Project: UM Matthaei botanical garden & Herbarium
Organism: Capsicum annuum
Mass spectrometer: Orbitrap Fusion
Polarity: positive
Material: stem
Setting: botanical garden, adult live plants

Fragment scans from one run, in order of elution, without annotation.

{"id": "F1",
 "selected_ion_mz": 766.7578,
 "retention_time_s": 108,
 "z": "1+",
 "ions": [[258.8990, 100], [122.9244, 68], [274.8728, 50], [190.9111, 27], [242.9245, 23], [394.8741, 18], [342.8596, 12], [206.8855, 12], [410.8444, 6], [326.8856, 6]]}

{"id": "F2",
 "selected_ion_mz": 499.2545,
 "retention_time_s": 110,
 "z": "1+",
 "ions": [[411.1547, 100], [72.0814, 36], [394.1274, 29], [499.2556, 21], [336.9521, 10], [295.0598, 8], [336.9980, 7], [336.9158, 6], [297.7399, 5], [118.9651, 4]]}

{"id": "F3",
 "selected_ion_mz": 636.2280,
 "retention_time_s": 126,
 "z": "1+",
 "ions": [[636.2275, 100], [156.1016, 50], [294.1339, 19], [181.0504, 13], [408.0452, 6], [236.2208, 5], [537.7349, 5]]}

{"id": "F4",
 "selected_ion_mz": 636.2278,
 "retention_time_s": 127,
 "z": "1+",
 "ions": [[636.2264, 100], [156.1018, 43], [336.8808, 22], [294.1324, 15], [336.8453, 12], [109.1094, 8], [440.7376, 8], [322.3065, 7]]}

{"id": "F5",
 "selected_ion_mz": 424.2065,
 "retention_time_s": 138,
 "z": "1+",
 "ions": [[263.1385, 100], [227.0913, 19], [209.0798, 10], [167.0698, 9], [177.0545, 6], [336.9160, 5], [262.1446, 5], [124.1116, 4], [336.8812, 3], [140.1068, 3]]}

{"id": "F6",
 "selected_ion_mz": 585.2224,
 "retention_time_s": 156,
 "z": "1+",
 "ions": [[335.0908, 100], [353.1013, 72], [307.0953, 18], [289.0862, 12], [237.0070, 8], [325.1064, 8], [336.9064, 5], [336.9453, 4], [451.1148, 3], [427.0718, 2]]}

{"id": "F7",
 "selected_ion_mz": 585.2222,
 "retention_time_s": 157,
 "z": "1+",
 "ions": [[335.0908, 100], [353.1011, 76], [307.0959, 18], [289.0867, 11], [325.1068, 9], [237.0070, 8], [336.9516, 6], [336.9107, 3], [395.1500, 3], [427.1026, 3]]}

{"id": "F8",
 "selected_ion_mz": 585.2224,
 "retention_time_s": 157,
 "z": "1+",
 "ions": [[335.0906, 100], [353.1012, 65], [307.0955, 15], [289.0856, 11], [237.0070, 9], [325.1081, 8], [336.9081, 6], [336.8708, 4], [427.0604, 4], [451.1197, 3]]}

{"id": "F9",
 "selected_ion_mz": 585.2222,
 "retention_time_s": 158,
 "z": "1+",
 "ions": [[335.0904, 100], [353.1009, 74], [307.0966, 19], [289.0859, 13], [325.1079, 11], [237.0070, 10], [336.8761, 8], [336.9152, 7], [427.0368, 5], [260.8221, 4]]}

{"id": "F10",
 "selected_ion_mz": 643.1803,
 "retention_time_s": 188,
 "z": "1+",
 "ions": [[382.0797, 100], [364.0697, 96], [597.1717, 27], [336.9294, 19], [336.9708, 14], [354.0885, 11], [427.1208, 8], [541.9479, 7], [142.0856, 7], [641.5215, 6]]}

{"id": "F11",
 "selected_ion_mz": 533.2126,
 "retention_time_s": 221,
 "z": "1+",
 "ions": [[163.0388, 100], [121.0284, 71], [251.1384, 45], [533.2145, 31], [265.0693, 19], [234.1133, 17], [139.0394, 15], [283.0814, 14], [89.1081, 11], [72.0815, 9]]}

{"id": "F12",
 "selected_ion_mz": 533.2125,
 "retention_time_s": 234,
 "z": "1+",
 "ions": [[251.1386, 100], [121.0284, 61], [533.2128, 49], [163.0385, 43], [89.1077, 22], [265.0698, 17], [72.0816, 14], [283.0822, 14], [234.1128, 14], [139.0395, 12]]}

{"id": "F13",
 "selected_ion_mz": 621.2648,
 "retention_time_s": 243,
 "ions": [[371.1118, 100], [192.0777, 59], [353.1001, 32], [341.0995, 23], [191.0692, 20], [459.2096, 20], [209.0791, 17], [321.0750, 9], [187.0383, 9], [336.9510, 9]]}

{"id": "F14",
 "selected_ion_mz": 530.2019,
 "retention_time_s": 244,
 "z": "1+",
 "ions": [[530.1951, 100], [110.0966, 27], [93.0702, 19], [140.1067, 15], [336.9675, 15], [337.0040, 11], [345.3351, 8], [121.0283, 8], [248.1292, 8], [130.1365, 8]]}

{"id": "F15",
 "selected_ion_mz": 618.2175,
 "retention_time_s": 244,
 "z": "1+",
 "ions": [[618.2172, 100], [198.1122, 39], [336.1441, 21], [138.0912, 13], [121.0282, 9], [336.9193, 6], [336.9602, 3], [306.2971, 3], [81.0341, 3], [231.8964, 3]]}

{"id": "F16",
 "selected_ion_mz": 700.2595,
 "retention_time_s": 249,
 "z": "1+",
 "ions": [[137.0596, 100], [520.1940, 69], [136.0757, 55], [385.1282, 53], [231.0648, 47], [366.1306, 23], [336.9485, 9], [336.9826, 8], [261.0757, 8], [336.9150, 6]]}

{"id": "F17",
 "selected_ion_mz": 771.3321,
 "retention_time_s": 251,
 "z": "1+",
 "ions": [[609.2816, 100], [163.0751, 69], [137.0594, 33], [342.1457, 27], [324.1340, 20], [311.1278, 17], [175.0752, 16], [503.1671, 16], [325.1414, 13], [323.1265, 13]]}

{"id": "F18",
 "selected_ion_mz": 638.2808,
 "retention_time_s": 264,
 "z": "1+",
 "ions": [[638.2795, 100], [156.1017, 72], [294.1326, 16], [316.1359, 6], [315.1331, 4], [165.0912, 3], [124.1120, 3], [138.0912, 2], [137.0957, 2], [96.0809, 2]]}

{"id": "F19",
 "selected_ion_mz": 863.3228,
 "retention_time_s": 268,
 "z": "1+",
 "ions": [[383.1124, 100], [351.0849, 59], [548.1924, 44], [231.0646, 30], [520.1949, 27], [394.1279, 16], [357.1317, 13], [546.1750, 12], [683.2576, 10], [121.0647, 9]]}

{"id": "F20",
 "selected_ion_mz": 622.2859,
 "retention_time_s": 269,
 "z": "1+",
 "ions": [[110.0965, 100], [622.2896, 20], [278.1380, 19], [165.0907, 10], [93.0704, 6], [82.0655, 5], [126.0914, 5], [546.5599, 4], [127.0383, 3], [169.0746, 3]]}

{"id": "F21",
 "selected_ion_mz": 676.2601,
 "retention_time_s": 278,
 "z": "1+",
 "ions": [[676.2601, 100], [156.1018, 83], [221.0800, 44], [294.1337, 28], [397.2483, 7], [484.5819, 6], [125.9338, 6], [151.0606, 6], [71.0815, 5]]}

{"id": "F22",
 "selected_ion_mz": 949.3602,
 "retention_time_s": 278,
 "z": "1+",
 "ions": [[488.1695, 100], [650.2244, 44], [364.1163, 16], [121.0649, 15], [201.0540, 14], [812.2758, 13], [336.9950, 12], [337.0324, 10], [460.1726, 10], [745.6473, 9]]}

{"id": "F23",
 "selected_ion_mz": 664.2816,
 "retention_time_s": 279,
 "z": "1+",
 "ions": [[165.0908, 100], [309.1331, 30], [201.1123, 18], [336.9973, 17], [183.1018, 16], [137.0967, 15], [337.0336, 15], [327.1438, 11], [291.1239, 10], [362.7766, 8]]}

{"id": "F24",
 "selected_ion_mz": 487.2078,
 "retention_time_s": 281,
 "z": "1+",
 "ions": [[367.0806, 100], [237.0753, 27], [221.0442, 26], [238.0836, 24], [487.2057, 22], [205.0498, 20], [207.0649, 18], [253.0708, 16], [399.1074, 16], [339.0862, 14]]}

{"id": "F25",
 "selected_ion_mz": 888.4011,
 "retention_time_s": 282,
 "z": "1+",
 "ions": [[110.0965, 100], [383.1487, 12], [452.2244, 11], [167.0699, 9], [888.4064, 8], [401.1598, 7], [337.0127, 6], [82.0657, 4], [745.7707, 4], [470.2373, 4]]}

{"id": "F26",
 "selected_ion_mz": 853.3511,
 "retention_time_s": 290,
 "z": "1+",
 "ions": [[212.0915, 100], [204.0653, 86], [325.1180, 48], [357.1447, 38], [194.0811, 34], [166.0865, 16], [303.1358, 14], [285.1248, 6], [526.2213, 5], [343.1288, 5]]}

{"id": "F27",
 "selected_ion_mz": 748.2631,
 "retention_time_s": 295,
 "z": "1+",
 "ions": [[191.0700, 100], [209.0806, 68], [181.0490, 42], [177.0542, 22], [263.0901, 22], [167.0701, 19], [181.0852, 18], [417.1527, 17], [223.0417, 17], [385.1278, 13]]}

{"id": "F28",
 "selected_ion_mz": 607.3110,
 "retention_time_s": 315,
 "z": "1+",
 "ions": [[207.0648, 100], [383.1471, 44], [175.0387, 38], [337.0672, 14], [167.0701, 14], [337.0305, 13], [93.0706, 8], [107.0862, 8], [351.1223, 8], [159.1166, 7]]}

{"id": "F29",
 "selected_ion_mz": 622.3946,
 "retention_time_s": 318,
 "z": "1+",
 "ions": [[124.1120, 100], [622.3929, 36], [442.3336, 11], [444.3509, 7], [238.1439, 5], [393.8065, 4], [83.9461, 4], [55.9953, 3]]}

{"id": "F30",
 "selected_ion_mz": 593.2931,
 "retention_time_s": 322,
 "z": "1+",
 "ions": [[593.2917, 100], [385.1462, 70], [575.2810, 12], [337.0551, 9], [337.0200, 5], [535.2463, 4], [363.8686, 3], [85.0282, 3], [359.4026, 3], [186.1047, 3]]}

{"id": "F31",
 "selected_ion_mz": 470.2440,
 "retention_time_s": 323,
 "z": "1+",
 "ions": [[470.2429, 100], [234.1117, 48], [163.0387, 20], [237.1379, 13], [337.0739, 8], [337.0356, 6], [72.0813, 4], [337.1269, 3], [156.9741, 3], [279.2579, 3]]}

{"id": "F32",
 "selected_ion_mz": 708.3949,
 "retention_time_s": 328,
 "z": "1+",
 "ions": [[124.1120, 100], [442.3307, 34], [708.3918, 22], [460.3460, 4], [429.3275, 3], [183.0386, 3], [148.8512, 3]]}

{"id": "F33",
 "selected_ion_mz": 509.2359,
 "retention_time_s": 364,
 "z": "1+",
 "ions": [[287.0369, 100], [509.2291, 80], [289.0521, 64], [337.1122, 25], [491.2232, 17], [269.0616, 14], [243.0470, 13], [271.0775, 12], [337.0725, 11], [465.2472, 8]]}

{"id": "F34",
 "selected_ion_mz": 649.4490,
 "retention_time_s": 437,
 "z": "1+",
 "ions": [[177.0879, 100], [223.1297, 83], [253.1403, 50], [193.1190, 47], [207.0989, 44], [299.1824, 9], [131.1069, 7], [223.1499, 6], [269.1724, 6], [146.0729, 6]]}

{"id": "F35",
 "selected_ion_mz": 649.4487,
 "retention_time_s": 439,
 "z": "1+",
 "ions": [[177.0880, 100], [223.1297, 90], [207.0987, 55], [253.1403, 51], [193.1195, 30], [337.2033, 8], [369.2244, 7], [269.1721, 7], [223.1500, 6], [59.0498, 6]]}

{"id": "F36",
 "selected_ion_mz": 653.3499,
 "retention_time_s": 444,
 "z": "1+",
 "ions": [[299.1095, 100], [535.2872, 66], [417.1727, 16], [653.3542, 16], [337.2011, 10], [337.1668, 9], [297.0958, 8], [261.1831, 6], [439.2333, 5], [168.1765, 4]]}

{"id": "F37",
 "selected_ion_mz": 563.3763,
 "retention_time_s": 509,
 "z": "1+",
 "ions": [[207.0987, 100], [177.0880, 90], [253.1402, 61], [223.1299, 44], [283.1501, 19], [329.1916, 10], [193.1198, 9], [127.8860, 5], [163.8629, 4], [529.8415, 4]]}

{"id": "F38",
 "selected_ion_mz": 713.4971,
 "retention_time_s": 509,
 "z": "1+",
 "ions": [[713.4945, 100], [337.1347, 17], [337.0950, 11], [427.3499, 6], [237.8266, 6], [86.9555, 6], [59.9314, 6], [51.9209, 4]]}
